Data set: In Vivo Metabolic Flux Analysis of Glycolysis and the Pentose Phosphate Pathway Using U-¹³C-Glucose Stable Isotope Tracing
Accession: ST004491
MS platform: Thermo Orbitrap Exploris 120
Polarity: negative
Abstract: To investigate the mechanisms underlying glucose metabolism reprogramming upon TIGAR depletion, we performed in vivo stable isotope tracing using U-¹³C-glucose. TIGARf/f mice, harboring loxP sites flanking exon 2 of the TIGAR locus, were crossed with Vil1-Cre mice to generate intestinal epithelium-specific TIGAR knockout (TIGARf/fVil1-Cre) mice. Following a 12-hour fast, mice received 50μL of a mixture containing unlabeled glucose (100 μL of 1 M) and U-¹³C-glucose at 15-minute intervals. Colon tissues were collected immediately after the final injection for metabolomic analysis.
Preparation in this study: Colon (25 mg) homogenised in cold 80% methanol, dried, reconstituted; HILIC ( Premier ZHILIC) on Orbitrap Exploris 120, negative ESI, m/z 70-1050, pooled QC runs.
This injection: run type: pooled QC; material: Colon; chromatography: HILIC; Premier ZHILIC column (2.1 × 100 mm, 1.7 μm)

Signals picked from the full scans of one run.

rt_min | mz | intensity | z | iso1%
5.41 | 312.9422 | 3.7e5 | - | -
5.41 | 195.0064 | 3.3e5 | - | -
5.41 | 272.0541 | 3.2e5 | - | -
5.41 | 257.0779 | 4.0e5 | 1 | 10
5.41 | 213.0170 | 3.1e5 | - | -
5.41 | 195.9058 | 3.0e5 | - | -
5.42 | 614.1239 | 1.8e6 | 1 | 23
5.42 | 200.0564 | 2.2e6 | 1 | 9
5.42 | 636.1992 | 9.8e5 | 1 | 29
5.42 | 504.0774 | 9.1e5 | 1 | 24
5.42 | 156.0666 | 3.9e5 | - | -
5.43 | 249.9665 | 7.5e5 | - | -
5.43 | 141.0169 | 5.5e5 | - | -
5.43 | 168.9893 | 5.2e5 | - | -
5.43 | 728.1925 | 3.2e5 | - | -
5.43 | 341.1089 | 2.6e5 | - | -
5.43 | 548.0593 | 8.3e5 | 1 | 18
5.43 | 377.1136 | 6.2e5 | 1 | 15
5.43 | 231.0986 | 4.1e5 | - | -
5.43 | 146.0459 | 1.7e6 | - | -
5.43 | 105.0193 | 9.5e5 | - | -
5.43 | 515.0556 | 8.5e5 | 1 | 16
5.43 | 512.9832 | 6.5e5 | 1 | 27
5.43 | 420.9594 | 6.4e5 | - | -
5.43 | 511.9857 | 5.3e5 | - | -
5.43 | 669.0464 | 5.0e5 | 1 | 26
5.43 | 827.1977 | 4.9e5 | 1 | 48
5.43 | 324.0260 | 4.4e5 | - | -
5.43 | 494.0221 | 3.1e5 | - | -
5.43 | 425.5687 | 2.9e5 | 2 | 42
5.44 | 478.0480 | 6.5e5 | 1 | 18
5.44 | 630.1123 | 4.8e5 | 1 | 22
5.44 | 71.8965 | 2.7e5 | - | -
5.44 | 401.0059 | 8.7e5 | 1 | 9
5.44 | 382.9954 | 6.1e5 | - | -
5.44 | 500.9312 | 5.3e5 | 1 | 19
5.44 | 360.9844 | 2.9e5 | - | -
5.44 | 191.9838 | 2.8e5 | - | -
5.45 | 170.0459 | 2.2e6 | 1 | 9
5.45 | 189.0598 | 1.2e6 | 1 | 9
5.45 | 253.0500 | 9.5e5 | 1 | 15
5.45 | 144.0666 | 9.5e5 | 1 | 7
5.45 | 175.0440 | 4.6e5 | - | -
5.45 | 345.0102 | 4.5e5 | - | -
5.45 | 333.0593 | 3.4e5 | - | -
5.45 | 288.9815 | 2.7e5 | 1 | 18
5.46 | 304.1150 | 5.6e5 | 1 | 14
5.47 | 239.0343 | 7.3e5 | 1 | 6
5.48 | 115.0037 | 2.2e6 | - | -
5.48 | 274.9658 | 4.6e5 | 1 | 23
5.48 | 96.9931 | 2.8e5 | - | -
5.48 | 112.0404 | 7.4e5 | 1 | 8
5.48 | 168.9893 | 4.8e5 | - | -
5.48 | 329.0603 | 2.8e5 | 1 | 16
5.48 | 271.9716 | 2.7e5 | - | -
5.49 | 160.0615 | 2.1e6 | 1 | 7
5.49 | 334.1256 | 6.9e5 | 1 | 15
5.50 | 142.0510 | 3.0e5 | - | -
5.50 | 182.0435 | 3.2e5 | - | -
5.51 | 234.9758 | 1.7e6 | - | -
5.51 | 382.1004 | 1.2e6 | 1 | 15
5.51 | 141.0169 | 6.1e5 | 1 | 7
5.51 | 117.9287 | 2.7e5 | - | -
5.51 | 337.0777 | 9.5e5 | 1 | 14
5.51 | 217.0030 | 8.8e5 | - | -
5.51 | 134.8947 | 6.0e5 | - | -
5.52 | 116.9286 | 2.5e6 | - | -
5.52 | 194.9058 | 2.4e6 | - | -
5.52 | 101.0244 | 2.2e6 | - | -
5.52 | 141.0171 | 6.1e5 | 1 | 7
5.52 | 195.9058 | 3.6e5 | 1 | 11
5.52 | 333.0593 | 3.5e5 | - | -
5.53 | 200.9497 | 9.1e5 | - | -
5.53 | 156.9598 | 2.7e5 | - | -
5.53 | 226.9290 | 2.6e5 | - | -
5.53 | 178.8842 | 7.1e5 | - | -
5.53 | 422.9539 | 5.2e5 | - | -
5.54 | 663.0480 | 1.7e6 | 1 | 24
5.54 | 628.0561 | 1.3e6 | 1 | 24
5.54 | 644.0305 | 7.0e5 | 1 | 17
5.54 | 634.5337 | 6.2e5 | 1 | 41
5.54 | 363.0333 | 4.6e5 | - | -
5.54 | 509.0914 | 3.9e5 | - | -
5.54 | 212.9626 | 3.8e5 | - | -
5.54 | 495.0421 | 3.6e5 | - | -
5.54 | 391.0325 | 1.7e6 | 1 | 14
5.54 | 348.9089 | 1.6e6 | 1 | 16
5.54 | 409.0431 | 1.4e6 | 1 | 18
5.54 | 800.0699 | 8.6e5 | 1 | 25
5.54 | 402.9868 | 5.0e5 | - | -
5.54 | 390.0362 | 4.6e5 | - | -
5.54 | 408.0467 | 3.7e5 | - | -
5.54 | 194.9004 | 3.4e5 | - | -
5.54 | 835.0067 | 2.6e5 | 1 | 59
5.55 | 268.9372 | 1.9e6 | - | -
5.55 | 99.0087 | 1.5e6 | - | -
5.55 | 272.9300 | 8.8e5 | - | -
5.55 | 89.0244 | 8.1e5 | - | -
5.55 | 317.0280 | 3.6e5 | - | -
5.55 | 384.9769 | 3.4e5 | - | -
5.55 | 1007.0190 | 3.0e5 | - | -
5.55 | 282.0385 | 2.5e5 | - | -
5.55 | 302.5335 | 2.4e6 | - | -
5.55 | 366.9656 | 1.8e6 | - | -
5.55 | 234.9105 | 8.9e5 | - | -
5.55 | 298.0239 | 6.1e5 | - | -
5.55 | 197.8950 | 6.0e5 | - | -
5.55 | 816.0440 | 5.3e5 | - | -
5.55 | 612.0938 | 4.7e5 | - | -
5.55 | 634.0348 | 3.5e5 | - | -
5.55 | 365.0019 | 3.2e5 | - | -
5.55 | 662.9924 | 3.1e5 | - | -
5.55 | 287.9451 | 3.0e5 | - | -
5.55 | 635.0341 | 2.7e5 | 2 | 93
5.56 | 202.0788 | 2.2e6 | 1 | 20
5.56 | 402.9948 | 2.2e6 | 1 | 12
5.56 | 705.9996 | 1.6e6 | 1 | 30
5.56 | 258.0385 | 1.2e6 | - | -
5.56 | 303.0487 | 7.0e5 | - | -
5.56 | 494.0468 | 6.0e5 | - | -
5.56 | 111.0200 | 5.9e5 | - | -
5.56 | 563.0689 | 5.3e5 | - | -
5.56 | 151.5197 | 3.8e5 | - | -
5.56 | 437.1615 | 3.8e5 | - | -
5.56 | 304.1151 | 2.6e5 | - | -
5.56 | 203.0866 | 1.2e6 | - | -
5.56 | 201.0710 | 9.8e5 | 1 | 18
5.56 | 265.1479 | 9.7e5 | 1 | 16
5.56 | 253.0500 | 4.8e5 | - | -
5.56 | 374.0856 | 4.4e5 | - | -
5.56 | 738.1158 | 4.4e5 | - | -
5.56 | 303.0353 | 4.3e5 | 2 | 54
5.56 | 174.0164 | 3.2e5 | - | -
5.57 | 178.8842 | 1.7e6 | - | -
5.57 | 211.0013 | 1.4e6 | 1 | 9
5.57 | 328.9372 | 1.4e6 | 1 | 18
5.57 | 216.9445 | 1.2e6 | - | -
5.57 | 271.9352 | 8.0e5 | - | -
5.57 | 954.1209 | 1.3e6 | 1 | 34
5.57 | 250.9727 | 7.7e5 | - | -
5.57 | 577.0588 | 8.4e5 | - | -
5.57 | 242.0340 | 3.6e5 | - | -
5.57 | 459.0311 | 2.9e5 | - | -
5.58 | 399.0099 | 1.3e6 | 1 | 14
5.58 | 314.0188 | 1.0e6 | - | -
5.58 | 348.0368 | 5.8e5 | - | -
5.58 | 400.9711 | 5.2e5 | - | -
5.58 | 541.0353 | 3.1e5 | - | -
5.58 | 135.0299 | 3.0e5 | - | -
5.58 | 85.0043 | 2.7e5 | - | -
5.58 | 172.0008 | 2.6e5 | - | -
5.58 | 124.0074 | 1.3e6 | - | -
5.58 | 364.9500 | 8.7e5 | - | -
5.58 | 133.0143 | 8.6e5 | - | -
5.58 | 382.9605 | 3.8e5 | - | -
5.58 | 210.0078 | 3.2e5 | - | -
5.58 | 197.9025 | 3.1e5 | - | -
5.58 | 462.9807 | 2.7e5 | - | -
5.59 | 446.9651 | 1.7e6 | 1 | 16
5.59 | 179.8921 | 1.1e6 | - | -
5.59 | 152.0023 | 9.8e5 | - | -
5.59 | 195.9921 | 9.7e5 | - | -
5.59 | 136.0074 | 8.4e5 | - | -
5.59 | 717.0687 | 4.4e5 | - | -
5.59 | 1043.1332 | 4.2e5 | - | -
5.59 | 384.9957 | 3.1e5 | - | -
5.59 | 78.9582 | 2.8e5 | - | -
5.59 | 248.9571 | 1.2e6 | - | -
5.59 | 380.9449 | 1.0e6 | - | -
5.59 | 369.0217 | 6.6e5 | - | -
5.59 | 463.9782 | 4.1e5 | - | -
5.59 | 103.0037 | 3.8e5 | - | -
5.59 | 220.8949 | 3.7e5 | - | -
5.60 | 180.9000 | 2.0e6 | - | -
5.60 | 269.9160 | 1.4e6 | 1 | 18
5.60 | 178.8843 | 1.3e6 | - | -
5.60 | 398.9555 | 1.2e6 | 1 | 9
5.60 | 266.9215 | 7.9e5 | - | -
5.60 | 472.0627 | 6.9e5 | 1 | 16
5.60 | 648.0960 | 6.7e5 | 1 | 23
5.60 | 361.0178 | 6.0e5 | 1 | 12
5.60 | 111.0088 | 5.8e5 | 1 | 9
5.60 | 228.9575 | 5.5e5 | - | -
5.60 | 250.9055 | 3.8e5 | - | -
5.60 | 484.0544 | 2.7e5 | - | -
5.60 | 179.8921 | 1.2e6 | - | -
5.60 | 752.1320 | 6.1e5 | 1 | 31
5.60 | 197.9027 | 4.0e5 | - | -
5.60 | 232.8949 | 2.7e5 | - | -
5.61 | 192.8999 | 1.0e6 | - | -
5.61 | 217.9798 | 9.3e5 | - | -
5.61 | 174.0407 | 5.6e5 | - | -
5.61 | 131.0350 | 4.7e5 | - | -
5.61 | 174.9469 | 3.3e5 | - | -
5.61 | 566.0270 | 3.2e5 | - | -
5.61 | 87.0451 | 2.9e5 | - | -
5.61 | 399.9742 | 2.2e6 | 1 | 9
5.61 | 766.1079 | 1.7e6 | 1 | 27
5.61 | 481.0501 | 1.7e6 | 1 | 17
5.61 | 154.0180 | 1.0e6 | - | -
5.61 | 80.9652 | 5.0e5 | - | -
5.61 | 255.9357 | 3.3e5 | - | -
5.61 | 239.9618 | 9.3e5 | - | -
5.61 | 148.0332 | 3.1e5 | - | -
5.62 | 174.0408 | 7.1e5 | 1 | 7
5.62 | 128.0353 | 4.2e5 | - | -
5.62 | 530.0682 | 3.6e5 | 1 | 14
5.62 | 254.9911 | 3.5e5 | - | -
5.62 | 274.1045 | 6.7e5 | 1 | 13
5.62 | 426.0127 | 4.2e5 | 1 | 10
5.62 | 191.9838 | 4.1e5 | - | -
5.63 | 337.0555 | 6.5e5 | 1 | 11
5.63 | 168.9914 | 6.0e5 | - | -
5.63 | 313.0443 | 2.9e5 | 1 | 11
5.63 | 103.0400 | 2.8e5 | - | -
5.63 | 184.9547 | 4.6e5 | - | -
5.63 | 246.9551 | 3.9e5 | - | -
5.63 | 251.0036 | 3.0e5 | 1 | 9
5.64 | 75.0088 | 9.3e5 | - | -
5.64 | 459.0310 | 6.4e5 | 1 | 15
5.64 | 243.0986 | 2.8e5 | - | -
5.64 | 116.9286 | 2.2e6 | - | -
5.64 | 195.9059 | 4.4e5 | - | -
5.64 | 230.0152 | 2.6e5 | 1 | 26
5.65 | 236.9713 | 8.8e5 | - | -
5.65 | 270.9681 | 5.0e5 | - | -
5.65 | 234.9758 | 2.1e6 | - | -
5.65 | 429.0581 | 5.6e5 | 1 | 13
5.65 | 134.8947 | 5.5e5 | - | -
5.65 | 270.0030 | 3.0e5 | - | -
5.66 | 117.9287 | 2.9e5 | - | -
5.66 | 236.9769 | 2.7e5 | - | -
5.66 | 116.9286 | 2.4e6 | - | -
5.66 | 160.0251 | 3.1e5 | - | -
5.67 | 75.0087 | 1.7e6 | - | -
5.67 | 89.0244 | 1.3e6 | - | -
5.67 | 563.0784 | 1.0e6 | 1 | 21
5.67 | 306.9400 | 4.9e5 | 1 | 12
5.67 | 667.1258 | 4.6e5 | 1 | 18
5.67 | 216.8538 | 4.5e5 | - | -
5.67 | 172.9547 | 3.2e5 | - | -
5.67 | 437.0337 | 6.6e5 | 1 | 12
5.67 | 409.0430 | 4.1e5 | - | -
5.67 | 178.8837 | 3.1e5 | - | -
5.68 | 577.0941 | 1.4e6 | 1 | 20
5.68 | 85.0295 | 1.2e6 | - | -
5.68 | 591.0745 | 3.9e5 | - | -
5.68 | 509.0442 | 1.2e6 | 1 | 16
5.68 | 451.0495 | 9.9e5 | 1 | 20
5.68 | 517.0728 | 6.8e5 | 1 | 14
5.68 | 525.0182 | 5.3e5 | 1 | 27
5.68 | 259.0224 | 2.9e5 | - | -
5.68 | 375.0697 | 2.8e5 | - | -
5.69 | 328.0345 | 8.7e5 | 1 | 12
5.69 | 325.0307 | 5.7e5 | - | -
5.69 | 273.0380 | 5.1e5 | - | -
5.69 | 322.9938 | 3.4e5 | - | -
5.69 | 633.1203 | 1.9e6 | 1 | 24
5.69 | 493.0824 | 1.5e6 | 1 | 16
5.69 | 413.0255 | 1.2e6 | 1 | 13
5.69 | 249.0476 | 1.2e6 | - | -
5.69 | 246.0377 | 9.7e5 | 1 | 15
5.69 | 435.0545 | 8.6e5 | 1 | 18
5.69 | 544.0838 | 7.5e5 | 1 | 26
5.69 | 489.0109 | 6.7e5 | 1 | 26
5.69 | 529.0184 | 6.2e5 | 1 | 22
5.69 | 474.9950 | 6.1e5 | - | -
5.69 | 788.0151 | 6.1e5 | 1 | 31
5.69 | 663.0481 | 5.9e5 | 1 | 22
5.69 | 769.0533 | 5.5e5 | 1 | 31
5.69 | 359.9662 | 4.8e5 | - | -
5.69 | 779.1782 | 4.7e5 | 1 | 41
5.69 | 1032.0491 | 4.7e5 | 1 | 51
5.69 | 547.0291 | 4.2e5 | - | -
5.69 | 542.9820 | 4.0e5 | - | -
5.69 | 787.0166 | 3.8e5 | - | -
5.69 | 997.1138 | 3.7e5 | - | -
5.69 | 731.0970 | 3.5e5 | - | -
5.69 | 509.1829 | 3.3e5 | - | -
5.69 | 348.9729 | 3.0e5 | - | -
5.69 | 321.0049 | 2.8e5 | - | -
5.70 | 282.0289 | 2.3e6 | 1 | 12
5.70 | 753.0791 | 1.4e6 | 1 | 30
5.70 | 340.9582 | 1.1e6 | 1 | 12
5.70 | 415.0412 | 9.4e5 | 1 | 15
5.70 | 103.0037 | 7.4e5 | - | -
5.70 | 420.9301 | 6.9e5 | - | -
5.70 | 543.9795 | 4.9e5 | - | -
5.70 | 180.8999 | 3.9e5 | - | -
5.70 | 302.9943 | 3.2e5 | - | -
5.70 | 254.9912 | 2.8e5 | - | -
5.70 | 492.0785 | 2.7e5 | - | -
5.70 | 191.0197 | 2.3e6 | 1 | 9
5.70 | 111.0088 | 7.5e5 | 1 | 15
5.70 | 246.9918 | 4.8e5 | - | -
5.70 | 345.9629 | 3.0e5 | - | -
5.70 | 207.9921 | 2.9e5 | - | -
5.70 | 325.0778 | 2.9e5 | - | -
5.71 | 731.1349 | 6.4e5 | 1 | 33
5.71 | 885.9919 | 3.3e5 | - | -
5.71 | 182.9969 | 3.0e5 | - | -
5.71 | 152.9863 | 1.2e6 | - | -
5.71 | 362.9864 | 5.9e5 | - | -
5.71 | 296.8202 | 3.2e5 | - | -
5.71 | 476.9371 | 2.8e5 | - | -
5.71 | 495.8988 | 2.5e5 | - | -
5.71 | 197.8950 | 1.9e6 | 1 | 17
5.71 | 593.8757 | 7.1e5 | - | -
5.71 | 460.9632 | 5.4e5 | - | -
5.71 | 534.1230 | 5.3e5 | 1 | 23
5.71 | 296.0082 | 5.2e5 | - | -
5.71 | 198.8932 | 4.7e5 | - | -
5.71 | 179.8844 | 4.0e5 | - | -
5.71 | 592.8780 | 3.6e5 | - | -
5.71 | 438.9812 | 3.5e5 | - | -
5.72 | 487.0999 | 1.7e6 | 1 | 13
5.72 | 462.9271 | 1.2e6 | - | -
5.72 | 547.1212 | 5.8e5 | 1 | 25
5.72 | 447.8178 | 1.6e6 | - | -
5.72 | 683.0538 | 9.6e5 | 1 | 17
5.72 | 314.9054 | 8.9e5 | - | -
5.72 | 236.9027 | 8.3e5 | - | -
5.72 | 216.9284 | 7.5e5 | - | -
5.72 | 348.8430 | 4.9e5 | - | -
5.72 | 781.0307 | 3.8e5 | - | -
5.72 | 105.0193 | 3.2e5 | - | -
5.73 | 292.9235 | 2.5e6 | - | -
5.73 | 278.9496 | 1.2e6 | - | -
5.73 | 334.8797 | 9.4e5 | - | -
5.73 | 446.8200 | 9.1e5 | - | -
5.73 | 316.8691 | 8.6e5 | - | -
5.73 | 349.8409 | 6.5e5 | - | -
5.73 | 174.9469 | 5.9e5 | - | -
5.73 | 198.9179 | 4.8e5 | - | -
5.73 | 330.8793 | 4.5e5 | - | -
5.73 | 879.0078 | 3.2e5 | - | -
5.73 | 412.8823 | 3.2e5 | - | -
5.73 | 448.9114 | 3.1e5 | - | -
5.73 | 232.9024 | 3.0e5 | - | -
5.73 | 254.9132 | 2.8e5 | - | -
5.73 | 512.8228 | 1.9e6 | 1 | 7
5.73 | 390.9002 | 9.6e5 | - | -
5.73 | 326.9888 | 7.9e5 | - | -
5.73 | 80.9633 | 3.6e5 | - | -
5.73 | 448.8154 | 3.1e5 | - | -
5.74 | 322.0445 | 1.2e6 | 1 | 12
5.74 | 711.1167 | 5.0e5 | 1 | 30
5.74 | 488.8771 | 4.1e5 | - | -
5.74 | 138.9802 | 3.1e5 | - | -
5.74 | 213.9083 | 4.4e5 | - | -
5.75 | 370.0544 | 1.8e6 | 1 | 16
5.75 | 202.0788 | 1.8e6 | - | -
5.75 | 203.0866 | 1.0e6 | - | -
5.75 | 545.9811 | 6.5e5 | - | -
5.75 | 643.9581 | 4.1e5 | - | -
5.75 | 621.9762 | 3.0e5 | - | -
5.75 | 677.8954 | 2.8e5 | - | -
5.75 | 89.0244 | 1.6e6 | 1 | 5
5.75 | 523.9991 | 1.1e6 | 1 | 12
5.75 | 579.9188 | 3.6e5 | - | -
5.75 | 561.9552 | 3.1e5 | - | -
5.76 | 231.0275 | 7.8e5 | - | -
5.76 | 678.8934 | 7.8e5 | 1 | 19
5.76 | 542.9608 | 5.9e5 | 1 | 28
5.76 | 580.9163 | 5.2e5 | 1 | 38
5.76 | 201.0710 | 5.2e5 | - | -
5.76 | 541.9630 | 4.2e5 | - | -
5.76 | 776.8703 | 2.8e5 | 1 | 57
5.76 | 853.0513 | 2.3e6 | 1 | 29
5.76 | 72.9931 | 9.0e5 | - | -
5.76 | 203.0822 | 3.1e5 | - | -
5.77 | 168.9812 | 1.8e6 | - | -
5.77 | 560.1402 | 1.3e6 | 1 | 23
5.77 | 178.8843 | 2.1e6 | - | -
5.77 | 323.0286 | 8.8e5 | 1 | 15
5.77 | 992.0767 | 8.2e5 | 1 | 30
5.77 | 806.9970 | 3.1e5 | - | -
5.77 | 279.5664 | 3.0e5 | - | -
5.77 | 817.9200 | 2.9e5 | - | -
5.78 | 134.0472 | 7.2e5 | 1 | 13
5.78 | 204.9990 | 5.0e5 | - | -
5.78 | 685.0067 | 4.8e5 | 1 | 23
5.78 | 664.9731 | 3.2e5 | - | -
5.78 | 116.9830 | 2.9e5 | - | -
5.78 | 571.0679 | 2.6e5 | - | -
5.78 | 168.9813 | 1.9e6 | - | -
5.78 | 563.0319 | 6.7e5 | - | -
5.78 | 587.0294 | 2.6e5 | - | -
5.79 | 535.0373 | 1.6e6 | 1 | 23
5.79 | 637.0577 | 8.1e5 | 1 | 12
5.79 | 583.1992 | 6.8e5 | 1 | 19
5.79 | 308.0055 | 1.2e6 | 1 | 7
5.79 | 192.0180 | 9.8e5 | - | -
5.80 | 289.9949 | 9.2e5 | - | -
5.80 | 632.1001 | 7.6e5 | 1 | 14
5.80 | 730.0772 | 6.2e5 | 1 | 18
5.80 | 399.0463 | 5.9e5 | - | -
5.80 | 120.9809 | 4.4e5 | - | -
5.80 | 312.0031 | 4.3e5 | - | -
5.80 | 501.0311 | 3.0e5 | - | -
